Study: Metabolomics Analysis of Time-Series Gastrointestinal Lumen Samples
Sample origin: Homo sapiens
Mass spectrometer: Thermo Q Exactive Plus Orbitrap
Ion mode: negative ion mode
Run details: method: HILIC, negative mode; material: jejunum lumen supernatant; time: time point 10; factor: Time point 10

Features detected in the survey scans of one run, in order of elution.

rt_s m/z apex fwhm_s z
551 258.1813 9.9e4 3 1
551 447.1340 9.0e4 3 1
551 133.0126 1.1e5 4 -
552 105.0177 2.0e5 3 -
553 112.9840 5.4e5 2 -
553 331.1248 2.1e5 2 1
553 116.9269 1.5e5 11 -
554 233.0766 3.3e5 3 1
554 222.0430 2.1e5 4 1
554 132.8662 1.9e5 7 -
554 133.0126 1.2e5 2 -
554 203.0660 5.5e5 5 1
555 105.0177 1.8e5 13 -
555 135.0283 1.9e5 4 -
555 75.0072 1.3e5 2 -
555 131.0334 1.4e5 5 -
555 133.0126 1.3e5 2 -
555 113.0228 1.3e5 3 -
555 370.1719 1.0e5 5 1
555 299.1350 2.7e5 3 1
556 185.0554 2.0e5 4 1
556 273.9778 1.2e5 25 -
556 261.0219 2.4e5 5 1
557 161.0552 6.1e5 1 1
557 345.1404 2.6e5 3 1
557 359.1184 2.0e5 22 -
557 466.1597 1.4e5 2 1
557 421.0641 1.0e5 4 1
557 232.0928 5.1e5 2 1
557 246.1085 2.3e5 2 1
557 113.0228 2.1e5 7 -
557 131.0334 1.9e5 3 -
557 303.1300 1.1e5 2 -
558 131.0446 1.3e5 3 -
559 135.0474 4.2e5 2 -
559 135.0283 2.5e5 4 -
559 202.0820 3.9e5 3 1
559 133.0126 2.1e5 3 -
559 274.1036 1.8e5 3 1
559 697.2029 4.8e5 3 1
559 683.2236 2.6e5 2 1
559 177.0391 2.3e5 26 -
559 617.1529 1.2e5 3 -
560 503.1598 4.0e5 4 1
560 61.0186 2.0e5 2 -
560 75.0072 1.4e5 5 -
560 191.0184 4.2e5 19 1
560 133.0126 2.4e5 3 -
560 131.0333 1.9e5 3 1
560 275.0876 4.3e5 3 1
560 639.2173 2.0e5 3 1
560 533.1497 1.8e5 23 -
560 547.1290 1.7e5 12 1
560 188.0663 8.7e4 3 -
560 361.1353 8.4e4 3 1
561 189.0503 2.1e5 4 1
561 135.0283 3.5e5 3 -
561 363.1510 2.9e5 3 1
561 132.0286 1.6e5 2 -
561 134.0412 1.3e5 2 -
562 387.1132 5.4e5 3 1
562 203.0184 3.5e5 4 1
562 535.1506 9.8e4 3 1
562 341.1076 4.3e5 3 1
562 477.1636 9.8e4 3 1
563 89.0228 4.0e5 1 -
563 377.0843 1.3e5 3 1
563 446.1878 3.9e5 3 1
563 194.0373 3.8e5 16 1
563 131.0334 1.9e5 2 -
563 503.2093 2.5e5 3 1
563 132.8663 1.8e5 9 -
563 373.0974 1.5e5 12 1
563 101.0228 1.2e5 4 -
563 562.2465 9.2e4 2 1
563 152.0007 9.0e4 3 -
564 233.0767 6.9e5 2 1
564 135.0283 4.9e5 2 -
564 89.0228 3.8e5 2 -
564 133.0490 1.5e5 5 -
564 261.0219 1.3e5 5 -
564 116.9269 1.2e5 7 -
564 259.1038 1.2e5 3 1
565 149.0440 6.1e5 8 -
565 202.0820 5.3e5 2 1
565 461.1498 3.9e5 3 1
565 112.9840 3.9e5 4 -
565 132.0286 2.7e5 5 1
565 161.0552 2.6e5 2 -
565 91.0576 2.1e5 8 -
565 113.0228 2.0e5 7 -
565 134.0412 1.9e5 7 1
565 163.0233 1.1e5 35 -
565 181.0587 9.7e4 28 -
567 503.1602 6.3e5 3 1
567 133.0126 2.6e5 5 1
567 303.1299 2.5e5 3 1
567 539.1369 2.3e5 3 1
567 639.2171 2.0e5 3 1
567 697.2029 1.7e5 3 1
567 683.2238 1.0e5 2 1
567 261.0719 1.3e5 4 1
567 304.1140 1.1e5 3 1
567 89.0228 4.2e5 9 -
567 101.0228 1.2e5 2 -
568 262.1036 9.1e4 5 -
568 317.1091 9.0e4 7 -
568 387.1132 5.5e5 3 1
568 341.1077 4.2e5 3 1
568 133.0490 1.5e5 2 -
568 133.0127 2.3e5 2 -
568 319.1248 1.5e5 3 1
568 131.0334 1.4e5 2 -
568 101.0228 1.2e5 21 -
568 377.0845 9.3e4 3 1
569 219.0610 4.5e5 3 1
569 274.1036 2.5e5 2 1
569 132.0286 2.3e5 2 1
569 113.0228 1.3e5 9 -
570 133.0490 1.6e5 2 -
570 112.9840 3.9e5 5 -
570 233.0767 4.0e5 3 1
570 132.0287 2.3e5 4 -
570 133.0127 2.3e5 3 -
570 308.0979 1.9e5 10 1
570 91.0576 1.6e5 2 -
570 131.0334 1.2e5 2 -
570 246.0721 1.1e5 4 -
570 385.0976 1.0e5 13 -
570 377.1300 9.3e4 3 1
570 316.1140 9.3e4 4 -
571 289.1145 1.3e5 3 1
571 232.0928 5.3e5 3 1
571 91.0576 1.6e5 4 -
571 215.0662 1.0e5 2 -
571 96.9680 9.5e4 11 -
572 371.1182 3.6e5 8 -
572 159.0920 1.7e5 2 -
572 259.1039 2.0e5 3 1
573 383.1182 3.9e5 5 1
573 331.9831 1.7e5 10 -
573 420.1725 1.4e5 2 1
573 165.0390 3.5e5 8 -
574 133.0127 2.7e5 2 -
574 290.0984 1.5e5 3 1
574 639.2200 2.2e5 3 1
574 61.0186 2.0e5 2 -
574 545.1497 1.2e5 10 1
574 617.1528 1.0e5 3 1
574 404.1775 9.5e4 2 -
575 683.2238 3.2e5 2 1
575 697.2021 2.4e5 2 1
575 133.0490 2.0e5 5 -
575 663.2611 1.0e5 3 1
575 677.2719 2.3e5 2 1
575 658.2298 1.7e5 3 1
576 255.1089 1.9e5 2 1
576 179.1406 1.9e5 3 -
576 138.1249 1.1e5 2 -
576 171.0397 9.6e4 4 -
576 174.1000 1.9e5 3 -
576 347.2149 1.7e5 3 1
576 158.0858 1.2e5 4 -
576 156.0763 1.2e5 3 -
576 521.3262 9.4e4 2 1
577 133.0490 2.6e5 3 -
577 155.0640 1.5e5 7 -
577 145.0603 1.5e5 5 -
577 260.0879 1.5e5 3 -
577 241.0907 1.7e5 4 1
577 218.0770 4.4e5 2 1
577 355.0868 1.2e5 2 1
577 359.1309 1.2e5 2 1
578 307.1136 9.4e4 6 -
579 346.1357 1.8e5 3 1
579 696.2274 1.1e5 3 1
579 245.0881 4.2e5 2 1
580 149.0440 5.5e5 12 1
580 248.0878 2.9e5 2 1
580 211.0825 1.6e5 3 1
580 445.0910 9.7e4 3 1
580 346.1243 9.7e4 5 -
580 195.0496 5.1e5 31 1
580 153.1469 3.4e5 3 1
580 133.0490 3.4e5 4 1
580 319.1247 2.8e5 3 1
580 332.0306 1.5e5 3 1
580 96.9680 9.2e4 9 -
581 387.1618 1.3e5 3 1
581 105.0177 1.2e5 9 -
581 376.1462 1.4e5 2 -
581 334.1245 1.3e5 2 -
581 406.1565 1.2e5 2 1
581 225.0982 6.9e5 3 1
581 347.1193 1.5e5 3 -
581 191.0065 1.4e5 8 -
581 393.1614 1.0e5 2 -
582 191.0627 1.2e5 28 -
582 87.0071 1.0e5 43 -
582 377.1302 9.5e4 2 -
